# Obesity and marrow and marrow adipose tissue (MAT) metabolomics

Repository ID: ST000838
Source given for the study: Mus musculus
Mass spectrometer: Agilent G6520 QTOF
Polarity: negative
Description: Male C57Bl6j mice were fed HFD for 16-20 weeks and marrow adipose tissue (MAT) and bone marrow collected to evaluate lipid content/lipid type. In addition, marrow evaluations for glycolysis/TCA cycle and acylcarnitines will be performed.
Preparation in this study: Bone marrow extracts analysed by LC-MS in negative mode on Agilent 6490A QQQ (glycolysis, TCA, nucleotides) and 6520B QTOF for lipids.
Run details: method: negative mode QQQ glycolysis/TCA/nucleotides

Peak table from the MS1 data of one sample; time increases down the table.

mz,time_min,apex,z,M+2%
330.092,28.56,7.4e2,-,-
275.110,28.57,9.0e2,-,-
514.280,28.57,8.9e2,-,-
505.281,28.59,1.6e3,-,-
504.289,28.59,1.4e3,-,-
423.092,28.59,8.2e2,-,-
329.926,28.61,9.1e2,-,-
372.136,28.61,9.0e2,-,-
605.347,28.61,8.4e2,-,-
532.315,28.62,1.0e3,-,-
447.263,28.62,9.5e2,-,-
415.184,28.62,9.1e2,-,-
502.258,28.64,1.4e3,-,-
177.043,28.64,1.1e3,-,-
528.288,28.64,8.5e2,-,-
341.036,28.66,1.6e3,-,-
418.236,28.66,1.1e3,-,-
664.340,28.66,1.0e3,-,-
221.844,28.66,8.1e2,-,-
417.178,28.66,7.5e2,-,-
253.021,28.67,1.3e3,-,-
270.901,28.69,1.1e3,-,-
263.058,28.69,9.5e2,-,-
500.266,28.71,9.5e2,-,-
637.352,28.71,9.0e2,-,-
214.917,28.71,8.8e2,-,-
270.936,28.71,8.8e2,-,-
474.250,28.72,1.1e3,-,-
195.035,28.72,1.1e3,-,-
491.278,28.72,8.9e2,-,-
275.106,28.72,8.1e2,-,-
171.140,28.72,7.6e2,-,-
119.019,28.74,1.4e3,-,-
449.290,28.74,1.1e3,-,-
477.275,28.74,8.9e2,-,-
519.277,28.74,8.5e2,-,-
348.887,28.76,8.0e2,-,-
318.072,28.76,7.8e2,-,-
196.906,28.77,8.1e2,-,-
416.147,28.77,7.4e2,-,-
276.935,28.79,1.4e3,-,-
211.063,28.79,7.5e2,-,-
235.926,28.81,9.4e2,-,-
367.068,28.81,8.9e2,-,-
289.092,28.81,7.7e2,-,-
375.187,28.81,7.7e2,-,-
617.351,28.81,7.6e2,-,-
269.251,28.81,7.4e2,-,-
502.263,28.82,1.5e3,-,-
434.298,28.82,1.1e3,-,-
531.294,28.84,1.2e3,-,-
532.310,28.84,9.0e2,-,-
755.379,28.84,7.6e2,-,-
514.293,28.86,9.8e2,-,-
458.228,28.86,9.3e2,-,-
372.139,28.86,8.2e2,-,-
193.056,28.86,7.8e2,-,-
275.110,28.87,1.0e3,-,-
422.114,28.87,8.8e2,-,-
285.103,28.87,7.6e2,-,-
195.034,28.91,9.4e2,-,-
394.980,28.92,1.5e3,-,-
438.970,28.92,1.0e3,-,-
361.187,28.92,7.7e2,-,-
419.221,28.94,9.9e2,-,-
447.265,28.94,9.2e2,-,-
309.102,28.96,1.2e3,-,-
499.288,28.96,9.3e2,-,-
531.305,28.97,1.0e3,-,-
543.291,28.97,9.9e2,-,-
516.274,28.97,9.4e2,-,-
348.877,28.97,8.9e2,-,-
516.285,28.99,1.1e3,-,-
326.025,29.01,1.7e3,-,-
474.251,29.01,1.1e3,-,-
449.294,29.02,1.0e3,-,-
423.095,29.02,9.3e2,-,-
348.093,29.02,7.5e2,-,-
360.146,29.04,8.3e2,-,-
447.272,29.04,8.2e2,-,-
352.861,29.04,7.8e2,-,-
485.271,29.04,7.7e2,-,-
253.018,29.06,1.5e3,-,-
491.277,29.06,9.1e2,-,-
460.237,29.06,8.8e2,-,-
299.822,29.06,8.7e2,-,-
531.297,29.07,1.4e3,-,-
297.159,29.07,1.1e3,-,-
480.976,29.07,1.0e3,-,-
471.265,29.07,9.2e2,-,-
390.133,29.09,1.1e3,-,-
128.036,29.09,9.7e2,-,-
458.225,29.09,9.7e2,-,-
545.301,29.09,8.7e2,-,-
527.276,29.09,8.2e2,-,-
544.297,29.09,8.1e2,-,-
464.271,29.09,7.4e2,-,-
209.067,29.11,1.3e3,-,-
475.287,29.11,1.0e3,-,-
546.312,29.11,7.4e2,-,-
394.977,29.12,1.4e3,-,-
391.121,29.12,7.9e2,-,-
591.330,29.12,7.5e2,-,-
275.109,29.14,9.8e2,-,-
352.865,29.14,8.3e2,-,-
339.202,29.14,8.2e2,-,-
389.124,29.17,1.5e3,-,-
488.966,29.17,7.8e2,-,-
276.053,29.19,1.6e3,-,-
419.213,29.19,1.2e3,-,-
277.056,29.19,7.6e2,-,-
544.305,29.19,7.5e2,-,-
418.235,29.20,1.0e3,-,-
285.103,29.20,7.9e2,-,-
233.061,29.22,1.1e3,-,-
471.256,29.22,9.2e2,-,-
318.068,29.22,9.2e2,-,-
532.316,29.22,8.5e2,-,-
304.064,29.24,1.4e3,-,-
446.241,29.24,1.2e3,-,-
431.183,29.24,1.0e3,-,-
527.281,29.25,1.1e3,-,-
227.202,29.25,9.4e2,-,-
270.937,29.25,8.3e2,-,-
491.280,29.25,8.1e2,-,-
360.141,29.25,7.6e2,-,-
346.096,29.27,1.1e3,-,-
500.264,29.27,7.8e2,-,-
270.901,29.29,1.3e3,-,-
297.155,29.30,1.3e3,-,-
499.275,29.30,8.9e2,-,-
380.907,29.30,7.7e2,-,-
531.297,29.32,1.4e3,-,-
293.181,29.32,1.2e3,-,-
473.272,29.34,1.3e3,-,-
699.359,29.35,1.0e3,1,-
367.067,29.35,8.3e2,-,-
471.262,29.35,7.7e2,-,-
485.273,29.35,7.4e2,-,-
474.259,29.37,9.6e2,-,-
511.280,29.37,7.7e2,-,-
368.887,29.37,7.4e2,-,-
474.846,29.37,7.4e2,-,-
233.061,29.39,1.2e3,-,-
317.094,29.39,1.1e3,-,-
491.272,29.39,8.4e2,-,-
297.828,29.40,8.9e2,-,-
447.259,29.40,8.5e2,-,-
519.282,29.40,8.4e2,-,-
348.881,29.40,8.4e2,-,-
475.284,29.40,7.5e2,-,-
288.070,29.42,1.5e3,-,-
502.267,29.44,1.2e3,-,-
235.925,29.44,9.5e2,-,-
415.181,29.44,8.9e2,-,-
445.239,29.45,9.9e2,-,-
285.098,29.45,8.4e2,-,-
416.268,29.45,8.3e2,-,-
374.149,29.45,7.5e2,-,-
346.100,29.47,1.2e3,-,-
474.252,29.47,9.5e2,-,-
128.035,29.47,7.7e2,-,-
444.244,29.49,1.7e3,-,-
471.264,29.49,9.1e2,-,-
365.032,29.49,8.9e2,-,-
544.295,29.49,7.8e2,-,-
462.272,29.50,1.4e3,-,-
209.064,29.50,1.2e3,-,-
516.286,29.50,8.9e2,-,-
191.022,29.52,8.4e2,-,-
372.140,29.54,8.9e2,-,-
329.928,29.54,8.4e2,-,-
532.311,29.54,7.6e2,-,-
444.977,29.55,1.6e3,-,-
253.021,29.55,1.4e3,-,-
365.890,29.55,1.3e3,-,-
390.130,29.55,1.1e3,-,-
331.923,29.55,1.0e3,-,-
673.355,29.55,8.9e2,1,-
531.302,29.55,8.9e2,-,-
431.179,29.55,8.9e2,-,-
623.327,29.55,7.8e2,-,-
530.318,29.57,1.4e3,-,-
344.984,29.57,9.3e2,-,-
253.017,29.59,1.3e3,-,-
543.295,29.59,8.7e2,-,-
132.869,29.59,7.7e2,-,-
505.285,29.60,1.1e3,-,-
339.200,29.60,8.8e2,-,-
753.381,29.60,7.9e2,1,-
209.067,29.62,1.3e3,-,-
538.962,29.62,1.2e3,-,-
285.104,29.62,7.7e2,-,-
502.263,29.64,1.3e3,-,-
177.042,29.64,1.2e3,-,-
238.980,29.64,7.8e2,-,-
326.027,29.65,1.5e3,-,-
699.351,29.65,8.5e2,-,-
367.061,29.65,8.4e2,-,-
196.997,29.65,7.6e2,-,-
